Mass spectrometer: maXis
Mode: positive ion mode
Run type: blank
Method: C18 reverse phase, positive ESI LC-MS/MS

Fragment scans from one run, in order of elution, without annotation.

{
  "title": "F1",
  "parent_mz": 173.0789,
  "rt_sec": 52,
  "peak_list": {"65.927": 47, "84.963": 42, "89.939": 39, "90.956": 41, "92.896": 22, "92.912": 30, "99.000": 33, "108.948": 25, "116.931": 34, "117.972": 42, "118.924": 32, "119.060": 37, "120.953": 75, "124.974": 30, "131.935": 20, "133.980": 39, "134.943": 39, "135.943": 31, "136.944": 32, "138.957": 67, "140.960": 36, "152.949": 27, "154.942": 33, "156.967": 100, "157.984": 26, "164.966": 48, "170.960": 17}
}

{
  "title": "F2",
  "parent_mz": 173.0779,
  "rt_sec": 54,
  "peak_list": {"51.045": 10, "65.883": 11, "68.960": 16, "79.000": 19, "80.993": 10, "84.959": 18, "90.914": 17, "100.956": 19, "106.986": 10, "115.126": 22, "116.929": 30, "118.062": 8, "118.919": 14, "120.924": 10, "120.951": 43, "124.969": 17, "131.967": 11, "134.940": 24, "136.930": 11, "138.953": 43, "141.953": 14, "142.984": 36, "143.983": 10, "152.952": 100, "154.942": 14, "156.959": 78, "158.909": 9, "170.966": 21}
}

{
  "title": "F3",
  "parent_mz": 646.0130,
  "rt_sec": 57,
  "peak_list": {"146.018": 7, "192.981": 8, "201.911": 9, "331.781": 8, "332.858": 8, "354.372": 7, "367.096": 7, "370.892": 7, "413.210": 9, "455.049": 7, "479.150": 10, "481.953": 9, "490.527": 12, "492.859": 10, "501.903": 11, "508.792": 8, "513.621": 8, "516.852": 9, "524.755": 7, "538.308": 11, "540.775": 9, "545.758": 8, "552.813": 8, "585.732": 8, "592.816": 8, "600.074": 9, "629.170": 8, "644.010": 100}
}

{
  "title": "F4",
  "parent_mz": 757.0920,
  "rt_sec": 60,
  "peak_list": {"132.903": 8, "133.038": 10, "136.065": 16, "140.069": 13, "153.092": 9, "224.030": 12, "350.867": 10, "354.189": 10, "458.823": 10, "473.865": 9, "503.789": 13, "517.318": 10, "525.839": 9, "538.275": 10, "552.509": 12, "556.722": 9, "563.757": 11, "567.270": 8, "578.767": 11, "608.004": 9, "612.714": 9, "617.066": 10, "622.037": 10, "644.009": 100, "645.015": 19, "659.888": 9, "664.246": 11, "680.660": 9}
}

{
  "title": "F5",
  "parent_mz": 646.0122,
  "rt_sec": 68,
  "peak_list": {"235.925": 8, "315.860": 8, "323.230": 8, "347.079": 9, "360.872": 10, "371.895": 7, "397.351": 8, "401.658": 8, "427.355": 8, "436.846": 8, "440.845": 11, "498.391": 10, "502.808": 8, "507.535": 11, "514.816": 8, "518.820": 8, "519.291": 9, "522.272": 8, "525.730": 10, "528.816": 14, "542.462": 9, "569.777": 12, "570.807": 9, "577.409": 10, "600.761": 9, "604.753": 8, "626.913": 8, "644.010": 100}
}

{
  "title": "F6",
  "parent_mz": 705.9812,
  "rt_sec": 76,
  "peak_list": {"84.973": 8, "86.909": 10, "263.126": 9, "304.923": 7, "310.015": 8, "414.108": 7, "451.705": 8, "477.750": 7, "482.800": 7, "500.870": 7, "520.774": 8, "538.824": 8, "542.624": 9, "561.899": 9, "565.311": 7, "565.746": 7, "569.502": 7, "580.763": 10, "584.962": 9, "597.248": 7, "602.018": 17, "602.204": 11, "644.008": 100, "645.012": 19, "646.009": 16, "665.969": 8, "688.796": 7, "705.980": 23}
}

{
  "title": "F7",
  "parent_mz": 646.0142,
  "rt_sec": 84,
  "peak_list": {"305.256": 8, "307.044": 6, "329.169": 6, "332.212": 7, "336.994": 7, "384.841": 8, "397.846": 9, "400.137": 13, "403.297": 9, "430.736": 7, "463.836": 7, "464.315": 7, "468.888": 6, "481.438": 7, "485.459": 11, "497.836": 7, "502.843": 7, "508.825": 8, "529.786": 8, "538.829": 8, "539.290": 11, "545.787": 7, "573.518": 8, "586.851": 9, "600.853": 9, "622.749": 7, "640.796": 7, "644.008": 100}
}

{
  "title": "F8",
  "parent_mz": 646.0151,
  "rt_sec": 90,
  "peak_list": {"95.084": 8, "297.224": 7, "407.395": 9, "433.815": 7, "437.483": 9, "445.957": 11, "447.414": 11, "463.823": 7, "465.769": 9, "466.412": 6, "466.945": 6, "486.336": 6, "506.778": 7, "532.840": 8, "533.269": 6, "533.760": 8, "537.344": 8, "556.756": 8, "558.770": 7, "582.062": 7, "585.910": 7, "594.783": 8, "602.004": 7, "612.753": 6, "622.833": 7, "642.423": 8, "644.010": 100, "646.006": 10}
}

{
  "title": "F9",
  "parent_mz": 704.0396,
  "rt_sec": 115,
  "peak_list": {"323.248": 7, "444.329": 6, "448.841": 5, "456.526": 10, "464.358": 6, "470.836": 5, "482.808": 7, "514.257": 6, "530.133": 6, "536.934": 5, "547.293": 5, "553.683": 6, "567.217": 6, "569.758": 5, "571.962": 6, "572.694": 5, "576.841": 9, "578.915": 5, "602.017": 13, "606.182": 6, "621.781": 5, "625.013": 6, "636.085": 5, "644.010": 100, "645.015": 17, "645.995": 7, "648.225": 6, "659.960": 5}
}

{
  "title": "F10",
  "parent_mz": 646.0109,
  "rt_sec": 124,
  "peak_list": {"106.978": 10, "159.148": 7, "173.130": 8, "204.086": 8, "309.274": 8, "331.213": 9, "358.862": 8, "359.242": 9, "390.969": 7, "402.926": 9, "429.915": 7, "446.859": 10, "453.333": 10, "454.659": 8, "466.790": 9, "468.135": 9, "475.294": 9, "479.268": 8, "481.398": 11, "483.796": 9, "488.455": 8, "523.067": 8, "529.818": 8, "541.319": 8, "578.475": 10, "622.028": 12, "626.734": 7, "644.004": 100}
}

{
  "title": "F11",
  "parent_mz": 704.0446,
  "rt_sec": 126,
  "peak_list": {"84.913": 14, "269.983": 9, "329.713": 13, "347.401": 10, "450.890": 10, "452.102": 10, "474.739": 10, "475.441": 11, "478.289": 12, "480.827": 11, "494.824": 9, "503.789": 11, "515.294": 12, "518.069": 10, "527.879": 10, "536.948": 9, "556.319": 12, "556.751": 10, "556.784": 10, "559.381": 9, "569.203": 11, "582.004": 11, "602.021": 15, "620.924": 15, "644.010": 100, "644.104": 9, "645.022": 20, "657.993": 10}
}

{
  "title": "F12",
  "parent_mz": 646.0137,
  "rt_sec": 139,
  "peak_list": {"133.011": 9, "136.059": 9, "140.011": 9, "232.082": 9, "248.166": 9, "340.067": 9, "346.172": 9, "377.390": 7, "383.863": 7, "385.360": 11, "390.792": 7, "397.918": 9, "406.822": 7, "430.336": 8, "437.484": 8, "446.339": 7, "449.806": 9, "455.546": 10, "500.773": 8, "507.831": 7, "513.149": 7, "513.338": 11, "516.270": 7, "521.854": 7, "527.761": 12, "536.902": 9, "602.019": 7, "644.012": 100}
}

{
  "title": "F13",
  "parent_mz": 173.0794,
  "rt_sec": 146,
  "peak_list": {"64.037": 11, "84.963": 17, "88.952": 14, "90.903": 21, "104.013": 15, "106.994": 16, "115.007": 16, "116.931": 41, "119.017": 12, "120.951": 41, "122.953": 12, "125.007": 20, "125.976": 24, "133.927": 11, "133.978": 21, "134.941": 38, "136.947": 24, "138.950": 58, "142.987": 21, "147.193": 15, "152.949": 40, "153.952": 17, "154.953": 19, "156.962": 100, "159.108": 12, "163.964": 21, "164.968": 12, "170.963": 12}
}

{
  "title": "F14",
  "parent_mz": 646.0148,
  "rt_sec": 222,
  "peak_list": {"81.034": 9, "98.096": 10, "120.084": 8, "148.115": 10, "217.110": 9, "230.111": 10, "323.223": 9, "337.126": 9, "358.900": 13, "359.239": 9, "373.162": 9, "406.850": 9, "440.516": 11, "449.852": 9, "457.882": 10, "472.201": 11, "472.896": 9, "498.924": 10, "511.115": 13, "518.309": 10, "531.411": 11, "532.783": 11, "548.228": 9, "556.770": 11, "561.805": 10, "596.321": 10, "629.235": 9, "644.011": 100}
}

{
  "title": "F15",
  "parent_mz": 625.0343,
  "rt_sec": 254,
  "peak_list": {"289.941": 3, "331.953": 5, "393.970": 6, "455.987": 5, "475.994": 4, "477.989": 6, "540.005": 17, "541.011": 4, "558.017": 5, "622.029": 100, "623.030": 40}
}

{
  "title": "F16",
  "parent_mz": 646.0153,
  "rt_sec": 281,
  "peak_list": {"86.093": 13, "117.071": 12, "129.105": 25, "132.079": 12, "169.097": 12, "216.139": 13, "219.124": 13, "228.128": 14, "228.183": 14, "240.192": 12, "268.157": 12, "289.921": 13, "293.084": 14, "296.196": 12, "315.156": 14, "322.166": 15, "341.105": 13, "402.918": 15, "404.763": 12, "421.850": 12, "469.220": 14, "475.845": 13, "478.815": 14, "521.808": 12, "558.779": 15, "590.806": 12, "632.635": 16, "644.008": 100}
}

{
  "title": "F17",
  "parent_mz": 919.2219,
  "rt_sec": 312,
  "peak_list": {"102.034": 46, "102.054": 48, "110.071": 72, "120.081": 80, "129.101": 67, "130.083": 75, "133.061": 47, "149.074": 70, "183.115": 60, "186.089": 51, "226.115": 96, "231.110": 47, "249.122": 81, "297.156": 46, "301.138": 73, "302.140": 62, "359.269": 74, "371.221": 50, "397.176": 46, "551.314": 48, "573.623": 46, "617.961": 53, "622.031": 100, "709.681": 49, "718.344": 54, "744.386": 48, "777.234": 48, "812.786": 51}
}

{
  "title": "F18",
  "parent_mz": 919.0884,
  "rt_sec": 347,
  "peak_list": {"84.082": 60, "86.095": 67, "91.055": 60, "120.082": 55, "129.106": 69, "158.962": 100, "233.172": 66, "266.172": 70, "278.158": 52, "430.204": 63, "439.228": 62, "459.215": 51, "555.771": 57, "591.259": 55, "597.739": 60, "610.085": 55, "652.906": 56, "666.308": 55, "686.061": 55, "690.333": 52, "697.951": 66, "721.988": 54, "729.115": 53, "802.707": 60, "804.583": 53, "820.921": 55, "860.397": 52, "866.460": 54}
}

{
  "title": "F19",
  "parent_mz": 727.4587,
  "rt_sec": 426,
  "peak_list": {"158.054": 4, "170.132": 5, "171.825": 6, "200.988": 5, "219.094": 4, "315.168": 4, "360.982": 5, "403.984": 4, "442.311": 5, "447.234": 4, "460.331": 6, "461.796": 5, "515.281": 5, "519.281": 4, "547.786": 4, "561.428": 5, "564.343": 4, "624.720": 5, "630.706": 4, "649.025": 4, "675.628": 5, "681.189": 5, "688.483": 4, "694.688": 5, "698.718": 4, "718.189": 6, "725.412": 4, "727.461": 100}
}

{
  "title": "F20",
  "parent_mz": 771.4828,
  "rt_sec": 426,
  "peak_list": {"112.050": 6, "171.114": 5, "175.084": 5, "220.946": 7, "246.880": 5, "300.202": 5, "345.234": 4, "375.196": 5, "404.847": 6, "435.303": 4, "453.782": 5, "465.125": 5, "473.817": 6, "490.126": 4, "491.300": 5, "512.793": 4, "513.802": 5, "540.838": 4, "580.264": 5, "587.759": 5, "591.350": 6, "596.039": 4, "602.736": 4, "607.715": 4, "609.775": 5, "679.980": 4, "766.866": 5, "771.485": 100}
}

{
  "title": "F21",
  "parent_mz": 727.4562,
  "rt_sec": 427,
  "peak_list": {"177.121": 4, "267.995": 4, "290.253": 4, "355.889": 4, "368.873": 5, "399.859": 4, "411.337": 6, "435.249": 4, "449.363": 5, "459.832": 5, "479.129": 4, "517.295": 4, "524.732": 4, "532.780": 5, "534.748": 6, "548.763": 5, "548.977": 4, "559.827": 5, "561.395": 4, "575.271": 4, "594.923": 5, "617.733": 4, "639.654": 5, "641.058": 4, "685.809": 5, "686.814": 4, "702.986": 4, "727.459": 100}
}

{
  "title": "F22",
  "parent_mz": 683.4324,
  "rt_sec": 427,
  "peak_list": {"173.015": 3, "228.065": 3, "272.948": 4, "287.175": 3, "297.073": 3, "319.897": 3, "332.945": 3, "336.134": 3, "344.093": 3, "345.245": 3, "373.169": 3, "400.356": 3, "401.275": 3, "419.852": 3, "428.852": 3, "430.352": 3, "434.424": 3, "435.311": 3, "460.997": 4, "467.770": 4, "478.820": 3, "479.189": 4, "480.478": 3, "509.292": 3, "585.164": 3, "637.168": 3, "650.505": 3, "683.433": 100}
}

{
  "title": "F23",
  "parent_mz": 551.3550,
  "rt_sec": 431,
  "peak_list": {"127.074": 5, "172.070": 5, "194.145": 5, "199.093": 4, "205.982": 4, "213.108": 5, "223.112": 4, "232.087": 5, "243.133": 5, "247.091": 4, "270.313": 7, "286.950": 7, "287.084": 4, "290.036": 5, "298.885": 6, "301.142": 5, "339.219": 8, "340.144": 5, "345.239": 14, "357.226": 5, "386.911": 5, "395.182": 4, "396.875": 5, "485.709": 5, "496.258": 4, "506.899": 4, "518.327": 5, "551.356": 100}
}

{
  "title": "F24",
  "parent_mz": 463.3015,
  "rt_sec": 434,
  "peak_list": {"98.986": 14, "111.038": 11, "127.033": 10, "152.053": 11, "154.886": 10, "169.053": 10, "171.070": 13, "193.160": 10, "194.120": 11, "221.976": 12, "223.052": 10, "272.085": 10, "288.251": 10, "299.356": 10, "305.172": 9, "329.894": 11, "337.031": 10, "339.220": 14, "341.226": 11, "346.228": 10, "357.230": 13, "358.244": 13, "374.380": 10, "377.189": 10, "393.180": 11, "397.814": 13, "424.816": 10, "463.302": 100}
}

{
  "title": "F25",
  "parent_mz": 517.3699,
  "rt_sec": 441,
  "peak_list": {"133.980": 10, "167.061": 10, "173.130": 13, "191.003": 10, "250.140": 11, "284.896": 13, "297.145": 11, "297.241": 11, "302.819": 11, "312.913": 11, "315.193": 20, "323.254": 10, "325.142": 11, "342.896": 12, "345.241": 16, "357.023": 10, "359.273": 10, "362.861": 9, "363.214": 11, "376.823": 12, "399.227": 11, "403.716": 13, "410.830": 11, "411.140": 10, "420.940": 10, "447.940": 14, "464.491": 12, "517.366": 100}
}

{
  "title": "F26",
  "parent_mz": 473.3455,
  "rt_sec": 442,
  "peak_list": {"186.125": 11, "212.950": 12, "234.904": 13, "247.084": 14, "262.919": 16, "272.081": 10, "304.895": 12, "315.076": 10, "317.151": 11, "322.787": 10, "333.025": 13, "339.222": 18, "341.043": 10, "342.877": 10, "345.211": 12, "346.890": 11, "348.856": 12, "355.219": 11, "360.978": 14, "366.848": 10, "381.879": 12, "392.858": 11, "400.313": 12, "420.985": 12, "427.985": 12, "431.166": 11, "471.320": 10, "473.345": 100}
}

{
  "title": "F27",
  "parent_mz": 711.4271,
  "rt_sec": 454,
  "peak_list": {"84.045": 14, "120.986": 11, "164.916": 10, "181.136": 13, "199.054": 10, "204.919": 10, "205.107": 11, "271.056": 9, "278.912": 10, "300.888": 9, "310.919": 14, "320.022": 9, "327.170": 10, "357.177": 9, "362.850": 9, "370.873": 9, "411.878": 10, "412.839": 14, "423.113": 10, "460.835": 10, "500.831": 10, "506.819": 9, "535.309": 10, "595.108": 9, "666.298": 10, "670.419": 11, "708.496": 14, "711.426": 100}
}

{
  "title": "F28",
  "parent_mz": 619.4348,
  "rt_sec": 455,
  "peak_list": {"125.990": 8, "247.930": 11, "248.983": 7, "269.936": 14, "269.995": 7, "274.929": 9, "287.949": 13, "288.947": 8, "289.939": 14, "329.955": 11, "331.954": 10, "332.939": 8, "351.960": 16, "353.955": 11, "371.967": 9, "391.971": 10, "393.970": 23, "413.975": 24, "415.971": 18, "455.990": 21, "457.985": 16, "475.990": 21, "477.989": 49, "478.987": 9, "540.004": 100, "541.012": 9, "558.016": 48, "619.436": 29}
}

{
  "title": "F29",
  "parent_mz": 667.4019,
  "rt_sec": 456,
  "peak_list": {"115.088": 10, "123.993": 7, "158.960": 7, "169.045": 10, "197.026": 8, "199.054": 7, "258.097": 8, "271.148": 10, "293.132": 8, "299.267": 8, "315.140": 7, "321.179": 7, "355.178": 7, "359.228": 7, "376.854": 7, "380.215": 8, "388.093": 8, "421.075": 7, "434.785": 9, "457.407": 9, "507.782": 7, "517.839": 7, "558.028": 8, "558.258": 9, "562.970": 7, "611.136": 9, "664.471": 8, "667.403": 100}
}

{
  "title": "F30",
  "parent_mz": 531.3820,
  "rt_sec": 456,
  "peak_list": {"134.093": 7, "135.078": 9, "146.021": 9, "158.962": 8, "173.068": 7, "204.999": 8, "222.095": 8, "257.003": 7, "269.194": 8, "273.185": 8, "276.917": 8, "301.139": 7, "302.885": 7, "313.227": 10, "315.161": 10, "318.250": 7, "329.205": 7, "332.217": 7, "360.382": 11, "377.170": 7, "396.080": 11, "420.337": 9, "430.102": 7, "436.786": 7, "449.099": 9, "475.200": 7, "529.402": 15, "531.387": 100}
}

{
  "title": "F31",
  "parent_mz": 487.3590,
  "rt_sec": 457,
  "peak_list": {"129.974": 8, "158.957": 6, "169.040": 7, "183.972": 8, "212.904": 8, "216.814": 7, "227.100": 7, "233.149": 8, "264.324": 7, "308.921": 11, "311.144": 11, "325.827": 7, "327.890": 9, "331.905": 7, "332.862": 10, "339.217": 7, "342.899": 6, "345.119": 8, "351.206": 6, "358.230": 8, "360.899": 8, "367.382": 7, "369.251": 7, "378.121": 8, "382.914": 7, "401.240": 7, "421.206": 7, "487.358": 100}
}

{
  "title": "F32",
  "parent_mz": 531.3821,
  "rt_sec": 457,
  "peak_list": {"135.008": 15, "179.116": 13, "221.088": 11, "233.131": 13, "234.907": 12, "251.068": 10, "260.883": 14, "279.111": 13, "300.885": 11, "301.140": 11, "301.903": 10, "309.823": 10, "317.215": 14, "322.877": 10, "329.144": 10, "343.201": 14, "349.168": 15, "366.879": 16, "370.877": 13, "371.175": 14, "374.242": 11, "378.879": 11, "380.378": 12, "390.859": 10, "438.836": 13, "508.822": 10, "509.100": 11, "531.388": 100}
}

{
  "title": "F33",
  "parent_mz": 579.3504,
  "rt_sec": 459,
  "peak_list": {"117.056": 9, "147.123": 10, "158.960": 6, "207.236": 6, "239.152": 7, "248.899": 6, "293.176": 7, "301.140": 15, "302.145": 12, "308.899": 7, "310.092": 8, "310.201": 8, "316.136": 7, "322.862": 6, "348.915": 6, "352.866": 8, "365.175": 7, "375.920": 8, "378.906": 8, "380.820": 7, "394.838": 6, "421.152": 7, "424.250": 6, "462.800": 10, "500.779": 6, "508.888": 7, "577.423": 7, "579.348": 100}
}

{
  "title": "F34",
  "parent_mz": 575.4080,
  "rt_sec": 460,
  "peak_list": {"134.106": 7, "206.976": 7, "261.892": 7, "270.912": 6, "271.151": 6, "291.076": 6, "292.900": 6, "297.240": 8, "305.237": 6, "325.206": 6, "325.306": 8, "338.866": 7, "343.223": 7, "345.245": 6, "350.826": 6, "359.865": 8, "394.369": 7, "394.842": 7, "418.838": 7, "451.051": 7, "464.088": 6, "481.124": 13, "487.090": 8, "515.204": 9, "537.261": 8, "568.928": 7, "573.370": 6, "575.413": 100}
}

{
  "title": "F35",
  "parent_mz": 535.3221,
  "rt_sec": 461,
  "peak_list": {"126.034": 9, "131.089": 8, "132.992": 8, "154.122": 10, "163.033": 8, "164.938": 13, "183.105": 9, "214.939": 8, "240.923": 10, "254.044": 9, "256.283": 8, "271.937": 8, "273.174": 8, "281.050": 10, "285.174": 10, "286.025": 9, "302.138": 8, "316.214": 10, "323.223": 9, "353.034": 8, "353.826": 9, "372.812": 8, "395.198": 8, "400.866": 14, "404.852": 8, "429.359": 9, "533.391": 11, "535.323": 100}
}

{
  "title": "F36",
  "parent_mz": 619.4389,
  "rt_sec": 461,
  "peak_list": {"125.990": 9, "204.977": 9, "206.967": 7, "246.981": 7, "248.981": 12, "267.936": 7, "287.945": 11, "289.946": 7, "290.923": 15, "291.937": 10, "331.954": 12, "333.950": 9, "334.942": 7, "351.959": 11, "353.953": 6, "371.968": 8, "391.979": 10, "393.970": 25, "413.976": 19, "415.969": 15, "455.986": 30, "457.984": 12, "475.993": 33, "477.988": 55, "540.004": 100, "541.007": 13, "558.016": 30, "619.437": 20}
}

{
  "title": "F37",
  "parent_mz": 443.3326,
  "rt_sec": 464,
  "peak_list": {"98.104": 10, "121.097": 8, "147.992": 9, "175.153": 9, "194.908": 10, "196.137": 10, "199.054": 7, "204.919": 9, "222.919": 8, "256.990": 8, "257.194": 11, "261.134": 7, "271.158": 10, "287.799": 9, "296.046": 9, "298.071": 8, "298.339": 9, "309.208": 8, "338.175": 7, "359.266": 9, "377.197": 9, "386.818": 11, "421.389": 10, "427.134": 8, "438.199": 8, "441.245": 10, "441.305": 9, "443.334": 100}
}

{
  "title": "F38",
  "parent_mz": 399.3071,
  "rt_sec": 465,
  "peak_list": {"139.111": 9, "147.082": 8, "172.135": 9, "177.026": 14, "193.009": 7, "197.187": 11, "207.950": 12, "216.054": 10, "260.209": 8, "263.926": 8, "269.941": 8, "283.265": 9, "287.159": 17, "292.098": 11, "296.303": 9, "303.169": 8, "307.187": 9, "311.200": 10, "318.920": 10, "321.189": 8, "329.887": 10, "338.244": 9, "348.080": 13, "355.217": 12, "355.882": 10, "371.969": 8, "379.317": 8, "399.307": 100}
}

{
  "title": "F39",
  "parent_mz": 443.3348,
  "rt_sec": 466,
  "peak_list": {"115.092": 13, "121.067": 10, "137.058": 9, "140.956": 9, "189.047": 10, "192.021": 11, "196.020": 8, "197.771": 9, "202.038": 9, "207.102": 8, "209.115": 9, "236.066": 11, "237.075": 8, "238.977": 9, "258.036": 8, "263.110": 10, "300.878": 11, "322.887": 9, "327.230": 9, "333.159": 9, "335.213": 9, "341.179": 10, "359.253": 10, "367.390": 11, "397.109": 9, "399.244": 8, "418.859": 9, "443.334": 100}
}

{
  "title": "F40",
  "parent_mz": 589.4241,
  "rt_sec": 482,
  "peak_list": {"133.084": 7, "145.095": 6, "185.077": 7, "207.202": 6, "214.048": 5, "214.916": 5, "266.127": 8, "273.175": 8, "280.050": 8, "284.886": 8, "294.205": 7, "301.140": 8, "306.010": 6, "320.061": 5, "335.285": 6, "338.836": 7, "353.269": 5, "362.858": 7, "382.844": 6, "426.021": 8, "460.810": 6, "502.376": 6, "518.920": 6, "525.330": 5, "531.723": 6, "544.775": 6, "587.475": 6, "589.430": 100}
}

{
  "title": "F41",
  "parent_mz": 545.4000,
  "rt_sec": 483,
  "peak_list": {"82.942": 6, "151.023": 6, "186.016": 6, "186.994": 6, "232.988": 5, "240.981": 6, "249.169": 6, "255.227": 6, "256.270": 6, "259.168": 5, "261.034": 7, "278.341": 5, "279.147": 5, "319.258": 6, "327.224": 8, "339.218": 6, "344.820": 5, "350.692": 5, "354.073": 6, "369.194": 5, "412.788": 6, "414.788": 6, "456.242": 6, "463.155": 5, "524.655": 5, "529.475": 6, "530.372": 6, "545.403": 100}
}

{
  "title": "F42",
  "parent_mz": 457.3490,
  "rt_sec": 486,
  "peak_list": {"105.042": 7, "129.051": 7, "141.071": 10, "161.130": 8, "168.882": 8, "171.073": 7, "178.210": 7, "194.910": 7, "196.031": 8, "200.219": 7, "226.887": 8, "231.921": 8, "235.114": 9, "255.246": 8, "256.261": 9, "281.124": 8, "313.195": 7, "325.207": 7, "333.275": 11, "345.214": 7, "355.209": 8, "357.230": 9, "367.218": 7, "411.249": 8, "413.186": 9, "455.105": 7, "455.329": 11, "457.349": 100}
}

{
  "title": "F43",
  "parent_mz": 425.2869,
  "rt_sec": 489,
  "peak_list": {"147.082": 9, "173.981": 13, "184.126": 9, "189.015": 11, "200.003": 8, "218.921": 9, "222.106": 11, "222.920": 14, "233.079": 8, "239.038": 9, "240.919": 15, "242.849": 10, "281.174": 10, "294.205": 11, "296.895": 11, "305.152": 8, "310.863": 9, "324.235": 9, "342.852": 13, "343.798": 14, "353.180": 10, "355.204": 13, "371.256": 9, "380.874": 11, "387.271": 14, "401.132": 13, "423.249": 10, "425.288": 100}
}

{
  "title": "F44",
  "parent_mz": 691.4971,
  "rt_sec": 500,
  "peak_list": {"148.976": 8, "164.941": 10, "172.890": 8, "258.921": 9, "294.937": 7, "296.908": 7, "299.033": 9, "316.199": 11, "323.094": 9, "364.006": 8, "369.308": 7, "373.231": 7, "395.020": 7, "397.961": 10, "399.815": 7, "399.875": 9, "411.882": 9, "422.806": 8, "438.848": 7, "482.790": 15, "502.964": 8, "520.769": 8, "558.817": 8, "617.892": 7, "644.193": 10, "651.581": 8, "659.102": 7, "691.494": 100}
}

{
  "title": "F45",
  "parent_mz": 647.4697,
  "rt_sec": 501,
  "peak_list": {"129.988": 6, "158.006": 9, "239.804": 7, "255.869": 9, "280.924": 8, "288.093": 6, "301.202": 13, "308.928": 7, "321.242": 6, "331.297": 7, "333.286": 9, "337.206": 8, "349.236": 7, "351.251": 9, "368.856": 7, "372.866": 7, "387.252": 7, "413.271": 8, "422.843": 7, "447.061": 6, "466.065": 7, "498.782": 7, "580.361": 8, "644.425": 8, "645.455": 7, "645.505": 8, "645.591": 7, "647.470": 100}
}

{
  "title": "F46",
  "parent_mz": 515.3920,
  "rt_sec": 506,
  "peak_list": {"158.965": 7, "177.150": 8, "189.123": 9, "195.008": 8, "200.042": 10, "211.005": 9, "241.119": 9, "245.159": 11, "249.182": 11, "257.243": 10, "265.177": 7, "274.273": 8, "283.262": 11, "287.176": 8, "294.980": 7, "326.904": 8, "335.147": 8, "360.208": 9, "375.154": 9, "401.270": 11, "412.148": 8, "414.905": 9, "425.222": 9, "443.266": 7, "449.355": 10, "478.138": 8, "513.230": 8, "515.392": 100}
}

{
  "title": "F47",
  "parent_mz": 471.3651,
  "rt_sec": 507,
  "peak_list": {"121.060": 5, "142.948": 6, "143.093": 7, "164.933": 6, "196.022": 6, "199.964": 8, "200.935": 7, "205.124": 9, "206.799": 8, "227.094": 7, "228.255": 7, "233.161": 5, "242.908": 5, "293.204": 6, "314.847": 7, "325.206": 6, "327.138": 6, "333.174": 7, "352.836": 6, "359.190": 6, "369.240": 5, "382.264": 9, "406.328": 7, "427.327": 6, "429.281": 6, "469.393": 7, "469.479": 7, "471.365": 100}
}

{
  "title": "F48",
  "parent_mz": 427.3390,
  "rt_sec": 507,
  "peak_list": {"163.008": 7, "174.060": 9, "193.160": 8, "195.049": 7, "201.138": 7, "226.951": 12, "242.927": 7, "256.258": 6, "273.149": 6, "274.112": 8, "301.234": 6, "309.858": 7, "311.196": 6, "321.827": 8, "324.325": 11, "325.364": 7, "327.221": 8, "331.092": 6, "332.213": 6, "339.338": 7, "354.803": 7, "371.156": 8, "373.231": 6, "386.298": 6, "401.232": 6, "424.288": 6, "425.339": 6, "427.337": 100}
}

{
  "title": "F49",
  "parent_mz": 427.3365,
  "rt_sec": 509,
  "peak_list": {"60.026": 11, "158.967": 9, "173.086": 11, "177.058": 10, "216.188": 9, "230.996": 11, "231.138": 11, "240.917": 11, "265.138": 9, "268.271": 10, "281.204": 9, "302.895": 12, "311.295": 10, "313.216": 11, "315.193": 9, "317.140": 11, "324.327": 13, "325.335": 10, "326.329": 12, "327.220": 10, "343.223": 11, "356.193": 10, "369.293": 11, "386.223": 10, "410.447": 10, "425.198": 10, "425.321": 12, "427.340": 100}
}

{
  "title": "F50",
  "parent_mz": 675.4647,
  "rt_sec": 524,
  "peak_list": {"128.949": 9, "196.019": 19, "218.928": 15, "221.233": 11, "233.079": 10, "292.975": 10, "296.097": 9, "300.892": 10, "314.163": 11, "337.173": 10, "346.861": 13, "356.843": 9, "356.952": 9, "364.283": 10, "364.867": 13, "373.226": 12, "385.171": 11, "394.293": 10, "397.172": 9, "400.158": 11, "420.822": 9, "503.106": 12, "513.802": 9, "539.328": 13, "599.408": 10, "659.225": 10, "671.882": 14, "675.464": 100}
}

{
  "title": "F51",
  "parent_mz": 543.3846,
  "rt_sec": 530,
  "peak_list": {"99.083": 13, "110.059": 11, "128.952": 9, "186.089": 9, "193.025": 11, "200.991": 9, "207.019": 8, "234.188": 8, "244.838": 8, "256.257": 7, "268.906": 8, "287.091": 9, "313.022": 10, "325.295": 10, "327.227": 8, "343.131": 9, "344.810": 10, "383.275": 9, "388.837": 8, "399.791": 8, "414.945": 10, "482.188": 11, "527.112": 8, "528.480": 11, "540.539": 21, "541.344": 10, "541.545": 11, "543.385": 100}
}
